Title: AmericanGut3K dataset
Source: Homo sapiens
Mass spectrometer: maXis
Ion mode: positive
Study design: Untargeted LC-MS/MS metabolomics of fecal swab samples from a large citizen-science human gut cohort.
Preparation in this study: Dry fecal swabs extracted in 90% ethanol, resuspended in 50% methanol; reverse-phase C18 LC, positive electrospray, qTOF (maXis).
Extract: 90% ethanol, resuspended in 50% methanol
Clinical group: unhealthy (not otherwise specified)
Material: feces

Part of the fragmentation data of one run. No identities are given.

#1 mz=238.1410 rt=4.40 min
**big peaks** 178.1219 / 238.1449
**mid-size peaks** 156.9754
**small peaks** 89.0605 / 139.1244 / 149.0949 / 208.9351 / 208.9623 / 219.0963 / 222.9441

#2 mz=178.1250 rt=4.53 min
**big peaks** 178.1222
**mid-size peaks** 119.0496
**small peaks** 118.9241 / 121.0640 / 136.9317

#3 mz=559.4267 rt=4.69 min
**big peaks** 117.0911 / 175.1362 / 233.1717 / 541.3932
**mid-size peaks** 115.0672 / 157.1232 / 234.1846 / 349.2509 / 356.6878 / 360.2174 / 391.9552 / 402.0475 / 411.0650 / 428.8880

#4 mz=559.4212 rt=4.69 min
**big peaks** 117.0903 / 175.1337 / 176.1350 / 541.3907 / 542.3956
**mid-size peaks** 191.1107 / 236.1184 / 291.2155 / 343.1970 / 346.9171 / 347.1179 / 350.2544 / 367.2843 / 517.8933

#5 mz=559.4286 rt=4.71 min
**big peaks** 117.0911 / 175.1297 / 541.3898 / 542.3984
**mid-size peaks** 99.0730 / 292.2172 / 322.0080 / 351.0710 / 403.3210 / 451.9139 / 487.3288 / 513.0104 / 524.4094 / 540.6641

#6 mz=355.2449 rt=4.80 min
**big peaks** 355.2480
**mid-size peaks** 337.2115 / 353.1803
**small peaks** 151.1119 / 158.9687 / 185.0918 / 187.0780 / 211.9651 / 212.8942 / 226.1032 / 275.9769 / 297.2102 / 338.2144 / 353.2263

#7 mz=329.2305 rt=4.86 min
**big peaks** 329.2276
**mid-size peaks** 99.0257 / 150.9013 / 174.0985 / 234.8777 / 267.1344 / 295.2365
**small peaks** 179.1105 / 212.0802 / 216.0408 / 233.0908 / 254.0177 / 263.8986 / 267.2418

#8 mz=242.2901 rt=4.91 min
**big peaks** 85.1028 / 88.0796 / 91.0537 / 107.0855 / 125.0987 / 154.0812 / 158.0053 / 159.9708 / 186.9095 / 188.1497 / 201.9717 / 219.0274 / 219.0747

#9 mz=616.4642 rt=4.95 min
**big peaks** 117.0888 / 212.9139 / 227.9271 / 243.9400 / 245.9382 / 269.9411 / 289.9465 / 311.9490 / 331.9476 / 393.9689 / 475.9993 / 540.0126 / 616.4705
**mid-size peaks** 558.0143

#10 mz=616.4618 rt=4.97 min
**big peaks** 117.0864 / 212.9150 / 233.1694 / 245.9402 / 247.9352 / 267.9429 / 274.9301 / 287.9474 / 289.9438 / 292.9205 / 349.9663 / 353.9460 / 540.0049 / 599.4343

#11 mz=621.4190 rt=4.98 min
**big peaks** 540.0070 / 621.4189
**mid-size peaks** 245.9356 / 246.9212 / 274.9312 / 287.9493 / 289.9432 / 290.9282 / 331.9552 / 351.9626 / 393.9712 / 475.9927 / 477.9883 / 558.0163

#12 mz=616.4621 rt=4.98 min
**big peaks** 117.0917 / 243.9383 / 245.9397 / 247.9291 / 269.9388 / 274.9286 / 287.9487 / 291.9378 / 393.9713 / 477.9932 / 540.0129 / 558.0220 / 599.4374 / 616.4692

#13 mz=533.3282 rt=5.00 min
**big peaks** 533.3286
**mid-size peaks** 476.0224
**small peaks** 118.0965 / 196.9207 / 235.0399 / 237.8436 / 311.0157 / 328.9793 / 337.1623 / 382.1393 / 397.9997 / 411.2273 / 469.1295 / 472.0121

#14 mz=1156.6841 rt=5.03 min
**big peaks** 538.3234 / 1156.6855
**mid-size peaks** 184.1718 / 212.1625 / 338.2072 / 443.2567 / 539.3282 / 541.2936 / 557.3361 / 601.3478 / 602.3813 / 669.4169 / 714.4455 / 945.4767

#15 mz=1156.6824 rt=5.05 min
**big peaks** 538.3234 / 945.5142 / 1156.6829
**mid-size peaks** 184.1667 / 212.1659 / 214.0845 / 317.1835 / 327.1693 / 415.2545 / 425.2377 / 443.2502 / 556.3348 / 601.3724 / 753.4568

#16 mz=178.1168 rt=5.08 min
**big peaks** 119.0449 / 131.0016 / 135.0779

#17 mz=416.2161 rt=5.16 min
**big peaks** 119.0855
**mid-size peaks** 120.0897 / 135.0812
**small peaks** 111.0430 / 119.0493 / 129.0543 / 136.0840 / 147.0628 / 281.1366 / 416.2148

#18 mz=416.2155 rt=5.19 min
**big peaks** 119.0856
**mid-size peaks** 120.0895 / 135.0795
**small peaks** 107.0864 / 133.0648 / 416.2175

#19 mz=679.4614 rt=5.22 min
**big peaks** 679.4642
**small peaks** 127.0745 / 176.1284 / 217.1084 / 285.0883 / 310.9865 / 381.8609 / 458.0126 / 506.1039 / 596.0886 / 619.2173 / 631.9309 / 658.4338 / 663.4325

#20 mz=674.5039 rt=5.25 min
**big peaks** 117.0928 / 175.1362 / 233.1912 / 658.4730 / 674.5102
**mid-size peaks** 233.1662 / 349.2599 / 389.0010 / 408.8066 / 410.2550 / 448.0160 / 449.3029 / 551.0546 / 585.0008

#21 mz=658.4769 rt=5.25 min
**big peaks** 117.0919 / 175.1324 / 233.1744
**mid-size peaks** 291.2163 / 385.3460
**small peaks** 90.9438 / 99.0813 / 180.0368 / 193.1229 / 309.1992 / 349.2594 / 386.0817 / 465.3280 / 610.9304

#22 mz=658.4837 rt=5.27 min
**big peaks** 117.0915 / 175.1323 / 233.1749
**mid-size peaks** 176.1372 / 234.1786
**small peaks** 118.0900 / 119.0938 / 145.1019 / 159.1466 / 211.0572 / 291.2163 / 350.2435 / 407.3006 / 573.0327

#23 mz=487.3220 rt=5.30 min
**big peaks** 487.3225
**mid-size peaks** 436.5297 / 485.3817
**small peaks** 406.1704 / 439.1927 / 442.1691

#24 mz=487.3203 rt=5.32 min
**big peaks** 487.3244
**mid-size peaks** 168.0579
**small peaks** 137.9727 / 187.0659 / 210.1200 / 225.0410 / 233.0469 / 246.0130 / 298.1260 / 298.8434 / 331.1870 / 380.9910 / 391.1188 / 408.1523

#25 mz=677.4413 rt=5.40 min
**big peaks** 677.4416
**mid-size peaks** 443.2088 / 652.1495
**small peaks** 172.8416 / 291.2153 / 398.8951 / 528.9594 / 582.0863 / 583.0421 / 614.7924 / 618.0486 / 633.1942 / 655.0140 / 675.5069

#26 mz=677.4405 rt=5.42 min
**big peaks** 677.4460
**small peaks** 147.0506 / 150.9732 / 184.1251 / 187.1343 / 195.0101 / 374.2386 / 507.2119 / 556.3223 / 564.9958 / 638.6859 / 639.0258 / 641.2640 / 649.0668

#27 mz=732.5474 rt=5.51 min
**big peaks** 117.0911 / 254.0342 / 263.0926 / 319.1484 / 461.8166 / 619.1265 / 620.9919 / 713.5782 / 730.8559 / 732.5517
**mid-size peaks** 335.0777 / 366.0103 / 435.1776 / 622.0384

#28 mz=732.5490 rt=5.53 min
**big peaks** 732.5533
**mid-size peaks** 117.0930 / 139.0051 / 145.0148 / 150.0297 / 233.1696 / 291.2097 / 350.2599 / 691.0385 / 715.4639 / 716.4620 / 716.5174
**small peaks** 243.1015 / 565.0083

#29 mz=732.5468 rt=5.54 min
**big peaks** 117.0898 / 732.5546
**mid-size peaks** 107.0478 / 256.1444 / 291.2083 / 305.1811 / 341.1995 / 344.7057 / 345.0761 / 416.0960 / 536.2893 / 621.4062 / 667.0104 / 729.8636

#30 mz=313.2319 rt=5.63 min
**big peaks** 313.2332
**mid-size peaks** 267.2264
**small peaks** 121.1005 / 161.0574 / 251.1903 / 252.0735 / 255.1012 / 261.2169 / 291.8907 / 295.1913

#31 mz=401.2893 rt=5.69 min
**big peaks** 401.2863
**mid-size peaks** 115.9577
**small peaks** 77.0032 / 129.0692 / 129.1019 / 133.1007 / 159.0527 / 246.9225 / 255.1074 / 315.9861 / 325.9443 / 336.9889 / 366.9966 / 377.0001

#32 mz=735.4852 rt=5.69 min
**big peaks** 735.4850
**mid-size peaks** 349.0394
**small peaks** 142.9178 / 196.0318 / 547.2328 / 591.0107 / 606.9688 / 652.6071 / 670.8658 / 693.0204 / 722.0657

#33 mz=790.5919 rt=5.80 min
**big peaks** 790.5886
**mid-size peaks** 117.0869 / 118.0944 / 131.0585 / 145.1005 / 483.7480
**small peaks** 83.0490 / 149.0620 / 233.1774 / 590.3904 / 717.1843 / 726.9811 / 735.2334 / 751.0180

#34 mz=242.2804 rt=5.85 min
**big peaks** 242.2841
**small peaks** 86.0995 / 112.1098 / 126.0389 / 131.0520 / 149.1307 / 194.9317 / 197.0424 / 206.1925

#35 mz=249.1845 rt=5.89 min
**big peaks** 249.1880
**mid-size peaks** 177.0932 / 193.1227
**small peaks** 125.0892 / 137.0588 / 212.9228 / 226.9545

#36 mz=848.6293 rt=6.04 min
**big peaks** 115.0749 / 117.0926 / 245.9313 / 400.7231 / 413.2388 / 545.9550 / 603.4097 / 666.1656 / 845.4686 / 848.6219
**mid-size peaks** 153.0513 / 349.2696 / 598.0252 / 784.9865

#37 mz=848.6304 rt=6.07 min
**big peaks** 175.1308 / 232.1400 / 239.0117 / 537.0113 / 848.6351
**mid-size peaks** 117.0933 / 155.1436 / 233.1807 / 334.2191 / 370.0242 / 437.1862 / 511.1444 / 515.3638 / 838.8428

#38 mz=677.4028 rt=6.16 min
**big peaks** 677.4100
**mid-size peaks** 586.4070 / 631.3876 / 632.3954 / 674.5167
**small peaks** 223.1240 / 247.1990 / 282.1496 / 361.2502 / 569.2024 / 573.3436 / 638.6524 / 671.4899 / 675.3611

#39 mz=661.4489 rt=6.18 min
**big peaks** 661.4495
**mid-size peaks** 433.7986
**small peaks** 103.0776 / 277.1158 / 348.9714 / 364.9642 / 531.3220 / 567.9385 / 634.8615 / 653.2811 / 658.5284 / 659.8008

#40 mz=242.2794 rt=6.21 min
**big peaks** 242.2819
**mid-size peaks** 201.1120
**small peaks** 135.0801 / 199.9362

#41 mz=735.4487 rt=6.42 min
**big peaks** 735.4547
**mid-size peaks** 437.2021 / 691.4452
**small peaks** 115.9577 / 217.1082 / 233.1759 / 259.1664 / 313.2198 / 318.2056 / 335.1887 / 345.0344 / 608.9915 / 689.4828 / 731.5135

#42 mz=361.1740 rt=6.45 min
**big peaks** 361.1748
**mid-size peaks** 213.0892
**small peaks** 120.0964 / 134.1063 / 142.9509 / 147.0474 / 203.0662 / 270.0619 / 281.2681 / 291.2117 / 301.1409 / 318.8513 / 341.2467

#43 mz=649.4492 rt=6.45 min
**big peaks** 649.4437
**mid-size peaks** 280.1077 / 384.0200
**small peaks** 89.0596 / 184.0746 / 272.8321 / 280.0232 / 341.9286 / 424.7430 / 474.8108 / 503.3246 / 512.7285 / 615.4006 / 647.4938

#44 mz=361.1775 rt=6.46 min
**big peaks** 361.1784
**mid-size peaks** 255.2290
**small peaks** 89.0603 / 259.0719 / 264.8736 / 265.2297 / 304.0544 / 327.2726 / 332.8706 / 336.7865 / 345.1632

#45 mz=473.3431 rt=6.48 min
**big peaks** 251.0505 / 363.1712 / 473.3435
**mid-size peaks** 80.9498 / 146.1123 / 175.1438 / 306.9934 / 307.1080 / 364.1819 / 419.2532
**small peaks** 133.0836 / 199.1020 / 332.1092 / 411.3145

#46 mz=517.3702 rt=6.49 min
**big peaks** 517.3699
**mid-size peaks** 482.5643
**small peaks** 82.9459 / 95.0452 / 139.1307 / 178.9430 / 251.0451 / 328.2108 / 329.2153 / 346.0111 / 399.2557 / 454.7676 / 458.7725 / 514.3747

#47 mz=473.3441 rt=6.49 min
**big peaks** 473.3427
**mid-size peaks** 117.0941 / 233.1576 / 251.0443 / 313.0381 / 363.1729 / 419.2342 / 470.3248
**small peaks** 108.0853 / 117.0324 / 179.1364 / 187.1484 / 223.0959 / 429.2402

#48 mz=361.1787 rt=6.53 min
**big peaks** 361.1793
**mid-size peaks** 195.1276
**small peaks** 77.0040 / 85.1012 / 155.1032 / 163.9065 / 299.2424 / 317.1023 / 319.8011 / 327.2826

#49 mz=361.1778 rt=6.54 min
**big peaks** 361.1794
**mid-size peaks** 251.2369
**small peaks** 119.0874 / 134.0375 / 156.9781 / 171.0874 / 199.0829 / 231.1192 / 244.1029 / 260.1605 / 319.2391 / 342.3343 / 359.2150

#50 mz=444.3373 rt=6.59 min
**big peaks** 141.0100 / 194.9337 / 195.1089 / 231.0124 / 273.1618 / 309.2774 / 382.0252 / 384.3300 / 385.0103 / 399.2365 / 401.0039

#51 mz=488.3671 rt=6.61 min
**big peaks** 128.9525 / 298.9142 / 429.1786 / 431.2287 / 431.2847 / 448.9848 / 472.0466 / 484.5625

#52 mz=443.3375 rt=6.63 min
**big peaks** 443.3315
**small peaks** 156.9928 / 158.8861 / 203.1713 / 204.1806 / 238.9525 / 240.2048 / 375.3173 / 382.8193 / 403.0157 / 417.8374 / 440.3537 / 441.1604 / 441.3566

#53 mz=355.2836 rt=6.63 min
**big peaks** 355.2807
**mid-size peaks** 131.0910 / 147.0844 / 151.1004 / 314.2579 / 331.3062 / 353.2798
**small peaks** 77.0077 / 127.0935 / 179.1166 / 190.9082 / 196.0725 / 239.8858 / 331.2766

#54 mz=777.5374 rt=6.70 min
**big peaks** 777.5328
**small peaks** 81.0312 / 170.9949 / 175.1281 / 220.9533 / 226.9151 / 254.8753 / 270.2520 / 271.2683 / 271.7953 / 538.7416 / 707.9140 / 715.1931 / 768.0397

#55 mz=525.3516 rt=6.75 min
**big peaks** 525.3529
**mid-size peaks** 509.4080 / 510.4134
**small peaks** 89.0590 / 166.1272 / 222.1449 / 269.1852 / 327.2228 / 371.2327 / 424.0439 / 435.2825 / 446.7442 / 515.3482 / 523.5598

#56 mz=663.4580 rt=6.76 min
**big peaks** 663.4645
**small peaks** 112.0263 / 125.0338 / 136.0589 / 152.0769 / 273.0517 / 279.2401 / 317.0780 / 402.0179 / 429.9781 / 624.8042 / 660.5468 / 661.4111

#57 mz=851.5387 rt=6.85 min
**big peaks** 851.5290
**mid-size peaks** 848.5838
**small peaks** 140.0572 / 379.7785 / 474.2832 / 491.3002 / 529.9645 / 552.3690 / 689.4394 / 713.0306 / 748.4853 / 805.5100 / 806.4487 / 806.5285

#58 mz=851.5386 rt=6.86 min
**big peaks** 851.5403
**mid-size peaks** 805.5220
**small peaks** 87.0451 / 89.0630 / 180.1088 / 221.1351 / 283.2625 / 299.2532 / 306.2592 / 425.9454 / 697.3035 / 806.5319 / 847.5818 / 848.5768

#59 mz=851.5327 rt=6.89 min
**big peaks** 851.5400
**mid-size peaks** 848.5740
**small peaks** 87.0465 / 127.0758 / 238.1561 / 297.2581 / 382.3094 / 531.3887 / 695.5027 / 701.4830 / 805.5281 / 807.0151 / 816.4406 / 848.4896

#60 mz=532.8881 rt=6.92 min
**big peaks** 97.0652 / 117.0885 / 133.0666 / 146.1119 / 170.9124 / 175.1283 / 185.8712 / 194.9954 / 237.1633 / 291.2216 / 291.8138 / 483.3403 / 515.9734 / 530.5103
